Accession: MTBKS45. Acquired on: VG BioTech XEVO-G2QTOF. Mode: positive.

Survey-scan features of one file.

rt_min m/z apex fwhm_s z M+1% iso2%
10.99 381.237 2.7e2 1 - - -
10.99 195.142 4.5e2 1 - - -
10.99 355.288 3.4e2 1 - - -
10.99 656.285 3.0e2 1 - - -
11.00 599.410 5.7e2 2 1 60 -
11.00 655.279 4.1e2 1 - - -
11.00 394.355 3.6e2 1 - - -
11.00 703.536 4.1e2 2 - - -
11.00 639.290 3.0e2 1 - - -
11.00 600.406 2.9e2 1 - - -
11.00 151.097 2.9e2 2 - - -
11.00 615.409 5.9e2 1 - - -
11.00 136.020 4.3e2 1 - - -
11.00 451.365 3.5e2 1 - - -
11.00 556.447 4.1e2 1 - - -
11.01 615.395 3.7e2 1 - - -
11.01 207.157 2.8e2 2 - - -
11.01 790.589 5.2e2 3 1 39 -
11.01 659.520 5.1e2 2 - - -
11.01 465.380 4.1e2 1 - - -
11.01 747.564 3.7e2 1 - - -
11.01 445.125 2.8e2 1 - - -
11.01 408.348 2.7e2 1 - - -
11.01 220.183 2.9e2 1 - - -
11.01 251.045 5.2e2 1 - - -
11.01 136.023 4.2e2 1 - - -
11.01 114.090 3.8e2 1 - - -
11.01 469.401 3.4e2 1 - - -
11.01 150.028 3.1e2 3 - - -
11.01 245.222 2.8e2 1 - - -
11.01 394.348 5.8e2 1 - - -
11.01 147.934 3.5e2 1 - - -
11.01 385.292 3.4e2 1 - - -
11.02 199.184 4.3e2 1 - - -
11.02 275.260 3.6e2 1 - - -
11.02 282.282 3.2e2 1 - - -
11.02 391.281 5.8e2 0 - - -
11.02 179.062 3.1e2 1 - - -
11.02 639.285 3.4e2 1 1 43 -
11.02 439.375 3.0e2 2 - - -
